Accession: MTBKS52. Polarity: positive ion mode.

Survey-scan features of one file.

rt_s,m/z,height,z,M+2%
43,112.971,2.0e2,-,-
43,444.839,2.0e2,1,34
43,231.932,1.9e2,-,-
43,273.979,1.8e2,-,-
43,642.873,1.8e2,-,-
43,225.992,1.8e2,1,-
43,151.041,1.6e2,-,-
43,415.886,1.5e2,-,-
43,703.788,1.3e2,1,-
43,384.934,1.3e2,-,-
43,268.952,1.3e2,-,-
43,643.858,1.2e2,-,-
43,184.965,1.1e2,-,-
43,527.882,1.1e2,-,-
43,441.881,1.1e2,-,-
43,131.043,1.0e2,-,-
43,130.047,1.0e2,-,-
43,244.027,9.9e1,-,-
43,215.921,8.7e1,-,-
43,385.920,8.6e1,-,-
43,481.864,7.4e1,-,-
43,270.953,6.9e1,-,-
43,410.928,6.8e1,-,-
43,110.267,6.1e1,-,-
43,512.820,5.7e1,-,-
43,612.889,5.4e1,-,-
43,755.843,5.3e1,-,-
43,757.832,5.2e1,-,-
43,814.782,5.2e1,1,92
44,140.962,5.5e2,1,-
44,223.993,5.0e2,-,-
44,213.919,4.6e2,-,-
44,285.901,1.4e2,-,-
44,202.979,9.6e1,-,-
44,127.029,7.3e1,-,-
44,472.843,6.8e1,-,-
44,147.055,6.6e1,-,-
44,301.906,5.5e1,-,-
44,786.799,5.2e1,1,-
44,117.950,6.7e1,-,-
44,269.955,6.5e1,-,-
47,380.771,5.5e2,-,-
47,716.616,3.7e2,-,-
47,632.654,3.5e2,-,-
47,634.654,2.5e2,-,-
47,718.617,2.4e2,-,-
47,802.575,1.7e2,-,-
47,274.883,1.1e2,-,-
48,290.851,2.5e3,-,-
48,206.886,1.6e3,-,-
48,122.926,1.0e3,-,-
48,292.853,7.9e2,-,-
48,542.736,5.1e2,-,-
48,208.890,4.8e2,-,-
48,458.775,4.5e2,-,-
48,544.735,2.7e2,-,-
48,460.775,1.9e2,-,-
48,124.928,1.8e2,-,-
48,874.518,8.6e1,-,-
48,628.700,6.0e1,-,-
48,207.898,5.7e1,-,-
49,112.899,6.0e2,-,-
49,210.976,1.3e2,-,-
49,222.993,3.4e2,-,-
49,175.123,1.7e2,-,-
50,171.022,3.0e2,-,-
50,204.876,2.5e2,-,-
50,185.037,6.5e2,-,-
50,184.078,1.5e2,-,-
50,105.115,1.0e2,-,-
50,332.832,8.5e1,-,-
50,134.051,6.7e1,-,-
51,174.898,1.3e2,-,-
51,131.057,5.6e1,-,-
51,148.061,5.6e2,-,-
51,130.050,5.0e2,-,-
51,102.057,1.3e2,-,-
52,104.072,1.8e2,-,-
52,215.024,1.8e2,-,-
52,147.079,3.4e2,-,-
52,252.981,8.3e1,-,-
53,219.032,2.1e2,1,7
53,249.042,6.7e1,-,-
53,564.227,6.5e1,-,-
54,455.119,1.2e3,-,-
54,381.086,3.6e2,-,-
54,138.057,2.8e2,-,-
55,293.064,1.2e3,-,-
55,116.072,3.8e2,-,-
55,295.070,1.5e2,-,-
55,263.020,6.2e2,1,13
55,161.097,8.8e1,-,-
56,382.086,9.5e2,-,-
56,383.085,7.1e2,1,-
56,335.067,5.3e2,-,-
56,490.187,2.5e2,-,-
56,867.265,1.1e2,-,-
56,1066.313,7.9e1,-,-
56,381.555,7.1e1,-,-
56,1210.381,4.8e1,-,-
57,543.134,1.2e3,1,11
57,325.117,5.8e2,-,-
57,127.042,2.7e2,-,-
57,145.054,2.1e2,-,-
57,123.059,1.7e2,-,-
57,361.141,1.0e2,-,-
57,706.194,1.0e2,-,-
57,885.253,6.8e1,-,-
57,677.190,5.8e1,-,-
57,348.074,8.5e2,-,-
57,276.124,3.0e2,-,-
57,325.046,1.4e2,-,-
57,489.204,1.4e2,-,-
58,723.201,4.8e2,-,-
58,1065.317,2.0e2,-,-
58,738.159,1.2e2,1,-
58,514.136,7.5e1,-,-
58,134.048,6.2e1,-,-
58,475.187,5.4e1,-,-
58,364.073,5.2e1,-,-
58,576.099,6.0e1,-,-
58,174.083,5.2e1,-,-
59,553.062,7.1e1,-,-
59,1139.259,6.1e1,1,-
59,517.010,1.2e2,-,-
60,859.122,9.3e1,1,36
60,673.181,5.0e1,-,-
60,499.119,6.0e1,1,-
62,118.089,1.3e2,-,-
62,460.206,1.0e2,-,-
62,384.089,6.0e1,-,-
64,185.014,5.4e1,-,-
68,363.010,7.4e1,-,-
69,276.126,6.0e1,-,-
75,152.061,7.0e1,-,-
77,118.088,2.4e2,-,-
77,460.205,7.2e1,-,-
78,349.080,2.5e2,-,-
78,146.098,1.1e2,-,-
78,136.065,6.1e1,-,-
78,386.033,5.0e1,-,-
79,133.054,1.1e2,-,-
79,119.039,5.1e1,-,-
79,161.096,1.4e2,-,-
80,185.012,1.1e2,-,-
80,125.027,4.9e1,-,-
80,462.983,4.8e1,-,-
81,461.982,6.7e1,-,-
81,169.016,1.8e2,-,-
85,150.064,1.4e2,-,-
86,150.061,1.6e2,-,-
86,133.036,9.8e1,-,-
88,449.980,1.2e2,-,-
88,405.992,5.9e1,-,-
89,242.995,4.0e2,-,-
89,169.015,4.0e2,-,-
89,143.038,1.1e2,-,-
89,113.026,1.3e2,-,-
89,125.027,1.1e2,-,-
89,141.021,1.0e2,-,-
89,222.066,9.1e1,-,-
90,169.017,2.7e2,-,-
90,129.020,4.2e2,1,-
90,139.005,3.7e2,1,-
90,438.985,3.4e2,1,49
90,322.090,2.8e2,-,-
90,157.017,1.4e2,-,-
90,111.011,1.3e2,-,-
90,293.580,1.1e2,-,-
90,147.033,9.9e1,-,-
90,175.028,9.2e1,-,-
90,407.036,7.4e1,-,-
90,193.036,5.4e1,-,-
91,337.094,5.5e2,2,-
91,393.989,4.8e2,1,-
91,437.978,4.7e2,-,-
91,230.995,1.9e2,-,-
91,673.185,1.3e2,-,-
91,568.143,5.3e1,-,-
91,544.137,5.0e1,-,-
91,215.022,8.6e1,-,-
92,643.178,7.5e1,1,-
92,229.162,8.6e1,-,-
93,229.158,8.2e1,-,-
95,256.137,5.1e1,-,-
97,130.052,7.7e1,-,-
103,165.057,3.1e2,-,-
104,123.046,3.1e2,1,-
105,166.063,4.9e1,-,-
108,130.053,9.8e1,-,-
109,322.088,6.7e2,2,-
109,330.067,2.2e2,-,-
109,514.132,1.4e2,-,-
109,278.575,8.9e1,2,-
109,696.096,8.0e1,1,-
109,538.135,5.7e1,-,-
109,643.176,3.5e2,1,23
110,332.140,3.3e2,1,-
110,113.037,2.1e2,-,-
110,245.081,6.9e1,-,-
